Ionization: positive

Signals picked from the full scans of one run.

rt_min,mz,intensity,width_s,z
4.41,340.050,2.7e1,3,-
4.41,1573.431,3.8e1,3,-
4.41,1464.288,3.7e1,3,-
4.41,421.063,1.7e1,5,-
4.42,930.138,8.1e0,3,-
4.43,171.995,1.4e1,4,-
4.43,143.136,3.0e0,3,-
4.45,804.095,1.6e1,5,-
4.46,115.968,1.3e1,8,-
4.47,112.014,1.1e1,5,-
4.47,143.961,8.2e0,4,-
4.48,158.003,2.1e1,5,-
4.49,110.022,1.5e1,3,-
4.49,737.747,9.1e0,5,-
4.51,802.225,2.8e1,3,-
4.51,111.517,5.1e0,3,-
4.52,801.240,3.9e1,4,-
4.52,114.971,1.3e1,9,-
4.52,653.138,4.1e1,4,-
4.53,715.133,3.5e1,3,-
4.55,128.953,4.2e1,10,-
4.55,701.221,4.6e0,4,-
4.56,141.961,3.6e1,57,-
4.56,117.938,7.1e0,6,-
4.57,611.164,2.4e1,3,-
4.58,157.999,2.1e1,3,-
4.58,112.016,1.7e1,17,-
4.58,114.974,1.4e1,10,-
4.58,130.007,9.1e0,10,-
4.58,182.984,1.0e1,2,-
4.59,579.168,2.3e1,5,-
4.60,241.887,5.1e0,4,-
4.61,163.134,2.6e1,3,-
4.61,171.997,1.2e1,8,-
4.63,110.017,1.5e1,8,-
4.63,115.961,7.1e0,5,-
4.65,312.129,3.5e1,3,-
4.66,565.168,2.0e1,5,-
4.67,110.022,1.3e1,10,-
4.68,165.057,4.2e1,4,-
4.68,148.053,1.7e1,3,-
4.68,596.172,2.2e1,3,-
4.69,522.204,1.4e1,4,-
4.69,158.006,1.3e1,7,-
4.70,241.892,5.1e0,4,-
4.72,316.047,1.4e1,4,-
4.72,117.936,7.1e0,5,-
4.74,831.239,2.7e1,2,-
4.74,578.151,1.2e1,3,-
4.75,186.957,3.9e1,12,-
4.76,100.507,1.0e1,10,-
4.78,128.956,4.1e1,3,-
4.78,236.944,7.1e0,5,-
4.78,565.149,7.1e0,4,-
4.79,130.008,9.1e0,9,-
4.80,577.164,3.6e1,3,-
4.80,114.977,1.3e1,6,-
4.82,596.174,1.8e1,5,-
4.82,171.992,1.1e1,4,-
4.83,429.071,2.5e1,3,-
4.83,165.056,2.0e1,4,-
4.84,375.004,3.9e1,2,-
4.85,815.210,3.0e1,4,-
4.85,1601.415,2.1e1,3,-
4.85,1134.194,2.0e1,3,-
4.85,159.964,9.1e0,6,-
4.85,794.156,4.4e1,4,-
4.85,1624.346,2.7e1,3,-
4.85,802.756,2.5e1,3,-
4.85,624.268,1.4e1,7,-
4.85,814.167,1.4e1,4,-
4.86,413.062,2.9e1,5,-
4.86,795.142,2.6e1,4,-
4.86,414.069,2.1e1,3,-
4.86,110.018,1.3e1,8,-
4.87,1594.339,3.4e1,3,-
4.87,785.178,2.7e1,2,-
4.87,649.085,2.4e1,6,-
4.91,463.110,2.5e1,4,-
4.91,154.993,8.3e0,4,-
4.93,112.016,1.5e1,7,-
4.93,251.182,1.1e1,5,-
4.96,567.176,4.1e1,3,-
4.96,581.156,2.3e1,3,-
4.97,141.959,3.6e1,7,-
4.97,117.931,5.1e0,3,-
4.99,596.164,1.8e1,4,-
4.99,700.180,1.7e1,3,-
4.99,171.998,1.2e1,12,-
5.00,624.290,2.2e1,5,-
5.01,112.018,2.0e1,20,-
5.02,209.147,9.1e0,3,-
5.03,493.137,2.3e1,4,-
5.03,159.956,8.7e0,5,-
5.04,569.319,2.7e1,4,2
5.06,589.192,2.1e1,5,-
5.06,117.965,5.2e0,7,-
5.07,258.903,5.0e0,4,-
5.09,795.127,4.1e0,5,-
5.10,110.021,1.2e1,6,-
5.11,177.054,1.7e1,5,-
5.11,139.999,7.1e0,4,-
5.12,111.984,1.9e1,3,-
5.12,141.961,3.8e1,9,-
5.12,351.076,2.0e1,4,-
5.12,551.177,1.8e1,5,-
5.13,595.176,4.4e1,7,-
5.13,787.200,1.5e1,6,-
5.14,275.892,5.1e0,4,-
5.15,110.018,1.8e1,12,-
5.15,838.372,8.1e0,5,-
5.16,594.279,2.6e1,5,-
5.16,114.972,1.4e1,8,-
5.17,639.195,3.8e1,3,-
5.18,578.119,5.1e0,4,-
5.18,799.178,2.5e1,3,-
5.19,503.189,2.3e1,3,-
5.19,111.520,1.1e1,4,-
5.19,100.507,9.1e0,12,-
5.19,102.016,8.1e0,6,-
5.20,154.991,9.3e0,3,-
5.21,550.237,1.0e1,4,-
5.22,117.937,9.8e0,7,-
5.23,331.082,2.2e1,3,-
5.23,169.980,1.4e1,5,-
5.23,742.166,6.1e0,6,-
5.23,450.041,3.0e0,4,-
5.24,182.981,1.2e1,5,-
5.24,112.971,8.2e0,2,-
5.25,611.193,7.5e0,5,-
5.28,332.082,1.3e1,2,-
5.29,633.071,3.8e1,5,-
5.29,509.117,1.8e1,3,-
5.29,1007.239,1.7e1,3,-
5.29,469.055,1.5e1,8,-
5.29,1010.238,1.4e1,3,-
5.29,634.085,1.1e1,4,-
5.29,898.151,1.0e1,4,-
5.31,494.941,2.9e1,6,-
5.31,955.253,2.8e1,4,-
5.31,169.984,1.3e1,6,-
5.31,112.958,5.3e0,5,-
5.32,508.122,2.7e1,5,-
5.32,515.149,2.4e1,2,-
5.32,110.019,1.6e1,3,-
5.33,130.012,8.2e0,5,-
5.33,142.968,7.6e0,2,-
5.34,133.100,2.9e1,3,-
5.34,112.016,2.7e1,26,-
5.36,130.005,1.2e1,9,-
5.38,158.007,2.1e1,6,-
5.41,111.520,7.1e0,3,-
5.43,114.976,1.2e1,9,-
5.44,140.997,5.1e0,7,-
5.45,720.224,3.1e1,2,-
5.46,141.961,4.3e1,19,-
5.46,182.993,9.1e0,4,-
5.46,717.194,5.1e0,3,-
5.47,186.958,4.3e1,13,-
5.47,159.970,1.4e1,5,-
5.47,130.011,7.1e0,4,-
5.48,509.147,1.6e1,5,-
5.48,144.990,5.1e0,6,-
5.51,159.965,1.5e1,7,-
5.52,110.517,3.0e0,4,-
5.53,746.193,3.1e1,4,-
5.53,514.154,2.1e1,3,-
5.53,790.149,2.1e1,4,-
5.53,714.209,2.1e1,3,-
5.53,171.996,1.6e1,4,-
5.53,761.205,1.5e1,5,-
5.53,139.984,9.4e0,5,-
5.54,491.119,1.9e1,4,-
5.56,801.218,3.4e1,5,-
5.56,317.252,9.8e0,3,-
5.56,117.938,1.2e1,7,-
5.57,127.963,3.0e0,4,-
5.60,112.020,2.3e1,4,-
5.61,159.969,1.7e1,5,-
5.62,141.959,3.0e1,5,-
5.62,741.231,1.2e1,3,-
5.62,112.963,1.2e1,4,-
5.62,153.950,5.1e0,4,-
5.62,112.959,1.4e1,7,-
5.62,117.944,8.5e0,4,-
5.62,111.522,7.1e0,6,-
5.63,115.962,1.1e1,3,-
5.65,771.241,1.1e1,4,-
5.66,494.125,8.1e0,6,-
5.66,102.025,8.1e0,5,-
5.67,114.069,4.1e0,3,-
5.67,110.019,2.0e1,39,-
5.67,998.324,7.1e0,3,-
5.67,149.024,3.0e0,4,-
5.68,115.966,1.4e1,10,-
5.70,158.003,1.8e1,10,-
5.71,493.132,2.4e1,5,-
5.73,773.237,9.1e0,5,-
5.74,141.962,4.4e1,27,-
5.75,171.994,1.6e1,10,-
